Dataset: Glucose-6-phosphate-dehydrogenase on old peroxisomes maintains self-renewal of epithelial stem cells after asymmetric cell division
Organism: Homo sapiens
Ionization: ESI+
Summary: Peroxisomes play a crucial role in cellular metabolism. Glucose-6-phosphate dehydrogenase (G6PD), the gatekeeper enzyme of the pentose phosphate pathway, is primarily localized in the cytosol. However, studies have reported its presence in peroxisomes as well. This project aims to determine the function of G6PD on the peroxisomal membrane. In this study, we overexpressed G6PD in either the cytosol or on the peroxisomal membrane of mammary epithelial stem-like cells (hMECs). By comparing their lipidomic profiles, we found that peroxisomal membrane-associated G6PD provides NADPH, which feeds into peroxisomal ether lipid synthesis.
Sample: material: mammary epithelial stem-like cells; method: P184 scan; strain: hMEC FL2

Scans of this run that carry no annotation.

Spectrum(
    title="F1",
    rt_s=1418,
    data={986.300: 42, 982.700: 35, 956.600: 31, 930.800: 34, 928.800: 72, 903.100: 34, 815.000: 43, 814.000: 31, 790.000: 36, 786.300: 38, 761.500: 43, 760.700: 100, 734.900: 48, 704.900: 53}
)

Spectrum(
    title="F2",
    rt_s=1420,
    data={982.900: 100, 957.800: 34, 957.200: 67, 930.800: 29, 929.000: 30, 903.100: 40, 817.000: 29, 789.900: 30, 787.500: 39, 786.900: 76, 762.700: 34, 760.800: 98, 758.300: 39, 703.800: 29}
)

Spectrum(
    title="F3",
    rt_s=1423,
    data={982.900: 91, 957.900: 47, 957.000: 50, 929.900: 51, 812.000: 48, 786.700: 87, 762.000: 90, 761.000: 94, 760.100: 100, 758.300: 84, 754.400: 64, 746.800: 76, 732.800: 64, 703.600: 60}
)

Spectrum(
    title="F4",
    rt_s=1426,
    data={956.800: 37, 928.900: 70, 814.300: 39, 788.800: 51, 787.800: 86, 786.700: 85, 762.500: 38, 761.900: 44, 760.900: 100, 760.000: 45, 746.900: 92, 732.800: 89, 704.300: 39, 526.700: 37}
)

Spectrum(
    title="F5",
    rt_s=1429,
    data={984.600: 34, 814.700: 38, 814.000: 33, 788.700: 46, 787.800: 73, 786.700: 46, 761.800: 42, 760.700: 100, 759.600: 33, 758.900: 32, 754.100: 46, 746.800: 59, 739.100: 33, 732.600: 35}
)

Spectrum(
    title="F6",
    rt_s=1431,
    data={985.600: 35, 984.700: 75, 959.400: 34, 958.100: 52, 932.100: 33, 890.300: 32, 814.000: 33, 788.700: 75, 786.600: 72, 762.500: 70, 761.700: 100, 761.000: 95, 760.500: 52, 758.200: 34}
)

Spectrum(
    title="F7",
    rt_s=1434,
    data={985.200: 41, 983.300: 39, 957.200: 39, 956.000: 34, 929.900: 40, 916.000: 37, 902.000: 37, 901.000: 71, 899.200: 36, 786.900: 100, 761.700: 46, 760.500: 48, 758.900: 37, 744.900: 36}
)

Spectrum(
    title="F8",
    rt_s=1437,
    data={985.200: 58, 984.600: 70, 983.300: 100, 955.100: 58, 929.900: 59, 901.100: 74, 816.100: 96, 788.000: 51, 787.600: 59, 786.900: 62, 760.800: 83, 738.900: 56, 736.500: 52, 735.900: 70}
)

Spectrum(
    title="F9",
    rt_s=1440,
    data={984.600: 83, 955.100: 60, 933.800: 59, 929.200: 46, 816.100: 55, 789.100: 100, 786.800: 53, 775.500: 48, 761.800: 65, 760.600: 92, 738.800: 46, 735.900: 45, 734.700: 45, 732.700: 61}
)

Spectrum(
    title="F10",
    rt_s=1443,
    data={985.900: 39, 983.400: 41, 973.400: 36, 958.700: 33, 956.300: 32, 929.300: 100, 815.100: 56, 788.600: 72, 787.000: 46, 784.900: 33, 775.600: 39, 760.700: 99, 732.900: 51, 708.100: 36}
)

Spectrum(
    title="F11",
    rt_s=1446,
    data={985.900: 37, 984.000: 26, 956.700: 39, 956.000: 24, 931.100: 33, 929.300: 32, 928.300: 32, 840.700: 30, 788.800: 39, 786.900: 57, 760.700: 100, 732.900: 41, 720.800: 31, 708.100: 30}
)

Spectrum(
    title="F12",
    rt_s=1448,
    data={985.000: 54, 956.700: 59, 930.800: 56, 928.300: 67, 816.100: 49, 815.000: 57, 786.700: 69, 761.800: 53, 760.900: 100, 746.400: 64, 733.000: 64, 720.800: 58, 708.300: 52, 706.900: 61}
)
